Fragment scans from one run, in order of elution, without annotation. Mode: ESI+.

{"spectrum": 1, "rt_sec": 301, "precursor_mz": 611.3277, "ions": [[124.073,3],[164.067,2],[180.097,100],[181.100,12],[182.076,4],[287.132,3],[303.163,25],[304.166,5],[305.179,3],[484.231,7],[485.234,2]]}

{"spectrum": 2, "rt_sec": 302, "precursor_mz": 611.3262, "ions": [[124.073,3],[164.065,3],[180.097,100],[181.101,12],[182.076,5],[287.132,2],[303.162,19],[304.166,4],[305.178,3],[484.230,5]]}

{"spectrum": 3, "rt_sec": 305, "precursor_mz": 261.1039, "ions": [[81.073,7],[117.068,4],[119.081,5],[123.080,7],[133.102,5],[135.078,6],[137.096,6],[139.005,7],[139.068,6],[143.082,6],[157.014,7],[165.088,4],[179.003,5],[259.108,13],[261.105,100]]}

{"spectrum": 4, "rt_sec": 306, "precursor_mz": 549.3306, "ions": [[261.104,7],[299.169,62],[300.176,100],[301.180,26],[302.181,3],[424.249,13],[425.257,22],[426.262,8],[547.314,4],[549.329,33]]}

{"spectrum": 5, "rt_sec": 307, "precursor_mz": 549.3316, "ions": [[89.058,4],[123.040,3],[133.084,4],[137.055,2],[180.100,2],[197.073,2],[261.105,5],[299.169,52],[300.177,100],[301.180,22],[302.185,3],[424.250,12],[425.258,17],[426.262,7],[547.319,4],[549.332,27]]}

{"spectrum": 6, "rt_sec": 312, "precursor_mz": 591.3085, "ions": [[123.040,6],[133.084,10],[180.100,11],[197.077,7],[299.135,41],[300.142,5],[343.160,16],[344.169,17],[345.176,12],[348.198,5],[464.213,23],[465.220,23],[466.228,100],[467.229,25],[468.236,7],[470.258,15],[589.293,7],[591.309,30]]}

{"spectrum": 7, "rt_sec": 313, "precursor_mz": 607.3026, "ions": [[89.059,13],[133.084,12],[136.111,7],[148.074,25],[150.090,8],[166.084,100],[167.088,9],[168.100,32],[180.101,19],[273.155,13],[275.172,10],[287.135,7],[291.167,25],[293.181,19],[299.136,7],[301.148,15],[464.213,10],[589.296,9]]}

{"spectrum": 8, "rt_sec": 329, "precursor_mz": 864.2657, "ions": [[89.061,49],[102.068,15],[123.079,16],[124.080,36],[133.086,100],[137.057,15],[144.075,15],[146.094,25],[155.099,16],[157.085,18],[166.094,13],[177.113,40],[181.085,16],[197.077,18],[209.078,20],[221.139,20],[255.118,13],[283.113,12]]}

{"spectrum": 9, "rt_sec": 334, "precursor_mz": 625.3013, "ions": [[89.057,4],[102.065,3],[123.037,2],[124.077,3],[133.082,6],[177.106,4],[393.956,3],[455.975,2],[464.201,2],[475.976,2],[477.973,5],[500.224,2],[539.987,11],[540.993,2],[557.997,3],[622.008,100],[623.012,27],[625.293,2]]}

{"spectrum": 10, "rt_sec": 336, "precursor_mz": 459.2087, "ions": [[109.063,31],[123.038,90],[123.078,32],[137.053,57],[137.093,35],[138.061,44],[139.072,29],[153.086,27],[180.098,31],[181.079,29],[183.058,40],[193.078,36],[195.090,29],[197.073,100],[211.091,47],[255.114,37],[267.112,31],[269.129,30]]}

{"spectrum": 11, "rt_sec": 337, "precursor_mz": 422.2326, "ions": [[95.083,5],[121.099,6],[123.077,6],[130.061,100],[131.067,13],[145.098,7],[150.089,9],[157.014,5],[166.081,5],[168.097,40],[180.096,28],[213.159,6],[237.106,7],[275.162,5],[293.181,10],[295.134,8],[385.301,11],[386.306,7]]}

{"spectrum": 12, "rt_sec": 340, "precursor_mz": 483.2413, "ions": [[123.039,14],[123.079,8],[137.056,10],[157.012,9],[162.108,100],[163.111,10],[177.086,12],[179.063,6],[180.098,8],[181.079,8],[195.098,7],[209.074,19],[223.090,8],[237.103,8],[255.112,10],[267.111,12],[325.148,6],[424.175,9]]}

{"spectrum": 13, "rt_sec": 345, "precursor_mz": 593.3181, "ions": [[124.073,3],[180.097,100],[181.101,11],[303.163,51],[304.165,10],[343.157,13],[344.164,10],[468.238,8],[469.238,2]]}

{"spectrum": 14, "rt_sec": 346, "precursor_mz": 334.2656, "ions": [[80.048,18],[83.083,1],[93.069,1],[96.088,1],[97.061,1],[99.043,1],[107.083,1],[111.076,1],[121.097,1],[123.077,2],[123.116,1],[139.002,1],[157.013,1],[180.098,1],[181.083,1],[203.101,1],[275.118,1],[334.266,100]]}

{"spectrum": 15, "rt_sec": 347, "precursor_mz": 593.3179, "ions": [[124.073,4],[180.097,100],[181.101,10],[303.163,38],[304.166,6],[305.176,3],[343.158,3],[344.163,3],[345.171,3],[468.234,2],[470.253,7]]}

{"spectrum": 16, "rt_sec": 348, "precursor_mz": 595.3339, "ions": [[124.073,3],[180.097,100],[181.101,12],[303.163,29],[304.166,6],[305.177,3],[345.173,3],[470.253,6],[471.256,2]]}

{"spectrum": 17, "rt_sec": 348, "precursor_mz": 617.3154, "ions": [[180.098,9],[202.079,73],[203.082,11],[281.157,4],[313.144,100],[314.148,15],[315.161,47],[316.164,4],[325.143,54],[326.146,10],[327.161,11],[328.164,4],[477.978,4],[492.240,5],[539.992,13],[558.002,4],[615.306,5],[617.313,39]]}

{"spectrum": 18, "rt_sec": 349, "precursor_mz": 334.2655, "ions": [[80.048,10],[93.066,3],[120.079,3],[123.076,5],[138.088,2],[139.004,3],[157.014,3],[165.085,3],[175.022,4],[180.099,17],[183.115,2],[222.038,3],[224.056,3],[242.063,3],[277.134,6],[277.168,6],[317.166,3],[334.264,100]]}

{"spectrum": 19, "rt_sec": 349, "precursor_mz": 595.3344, "ions": [[124.073,4],[180.098,100],[181.101,12],[303.163,33],[304.166,6],[305.176,2],[343.158,2],[344.165,2],[345.173,3],[470.253,5]]}

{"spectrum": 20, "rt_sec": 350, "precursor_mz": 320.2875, "ions": [[80.048,15],[97.061,1],[99.041,1],[111.041,1],[119.087,1],[123.078,1],[138.088,2],[139.000,1],[157.016,1],[180.097,6],[191.063,1],[206.041,3],[224.055,2],[242.064,1],[243.060,1],[263.118,2],[265.097,1],[320.287,100]]}

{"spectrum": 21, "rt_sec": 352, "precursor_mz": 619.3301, "ions": [[148.069,11],[180.098,9],[202.079,55],[203.082,5],[313.145,7],[315.160,100],[316.163,19],[317.163,2],[325.143,3],[327.160,29],[328.164,7],[393.959,2],[415.961,2],[477.978,4],[539.993,11],[558.006,4],[617.318,3],[619.331,20]]}

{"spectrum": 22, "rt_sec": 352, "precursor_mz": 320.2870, "ions": [[80.047,11],[97.064,3],[120.077,2],[121.087,4],[123.076,6],[136.107,3],[138.086,5],[165.084,3],[180.097,47],[181.102,4],[206.043,23],[224.053,13],[240.048,3],[242.063,12],[243.068,3],[261.139,4],[265.099,2],[320.287,100]]}

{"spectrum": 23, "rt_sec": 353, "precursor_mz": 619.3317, "ions": [[148.070,12],[180.099,7],[197.076,3],[202.079,59],[203.082,8],[313.145,7],[315.161,100],[316.164,19],[325.143,3],[327.159,28],[328.161,6],[393.960,3],[455.979,4],[475.979,4],[477.979,7],[539.991,18],[558.005,6],[619.331,20]]}

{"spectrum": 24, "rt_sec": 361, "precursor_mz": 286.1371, "ions": [[86.095,7],[97.062,5],[99.080,6],[103.049,5],[115.051,21],[115.073,5],[123.077,9],[131.046,12],[135.041,36],[137.095,6],[143.046,31],[159.039,12],[161.057,8],[171.041,28],[173.058,6],[201.049,100],[202.053,13],[286.139,10]]}

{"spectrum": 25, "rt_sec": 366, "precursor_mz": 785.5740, "ions": [[135.115,5],[147.113,3],[161.127,3],[181.079,3],[197.075,3],[209.073,3],[221.149,4],[261.178,3],[321.250,3],[339.260,15],[340.265,4],[355.256,8],[357.271,100],[358.273,30],[359.277,4],[373.267,7],[375.284,6],[391.276,4]]}

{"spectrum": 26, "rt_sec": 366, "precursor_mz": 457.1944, "ions": [[97.063,13],[121.059,12],[123.038,23],[137.056,24],[139.073,11],[175.111,14],[179.063,11],[179.100,10],[181.080,10],[193.080,11],[197.076,11],[209.075,11],[255.115,12],[267.114,21],[413.257,100],[414.260,47],[415.269,19],[422.327,11]]}

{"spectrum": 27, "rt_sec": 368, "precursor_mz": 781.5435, "ions": [[145.098,3],[215.175,3],[245.148,2],[309.251,55],[310.255,13],[319.236,3],[327.261,3],[337.246,20],[338.249,5],[355.256,84],[356.259,23],[357.263,3],[373.266,100],[374.269,28],[375.272,4],[391.276,42],[392.279,12]]}

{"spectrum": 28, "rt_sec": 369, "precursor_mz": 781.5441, "ions": [[145.098,4],[245.147,3],[309.251,62],[310.255,16],[319.235,4],[327.261,3],[337.245,23],[338.248,6],[355.256,88],[356.259,25],[357.263,3],[373.266,100],[374.269,27],[375.271,5],[391.275,40],[392.279,11]]}

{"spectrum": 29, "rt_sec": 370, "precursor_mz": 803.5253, "ions": [[411.242,13],[412.245,4],[413.258,100],[414.261,27],[415.184,2],[415.264,4],[431.267,3]]}

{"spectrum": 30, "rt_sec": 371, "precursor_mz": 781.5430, "ions": [[309.251,50],[310.254,10],[325.246,28],[326.249,15],[327.259,7],[337.247,16],[353.239,11],[354.242,6],[355.255,70],[356.259,18],[371.250,75],[372.254,50],[373.265,100],[374.270,26],[389.258,13],[390.263,7],[391.276,41],[392.279,9]]}

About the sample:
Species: Homo sapiens
MS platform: maXis
Sample: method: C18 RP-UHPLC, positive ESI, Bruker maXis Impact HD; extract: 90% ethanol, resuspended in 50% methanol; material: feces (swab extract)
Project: feeding study
Keywords: human, fecal, swab wash test
Repository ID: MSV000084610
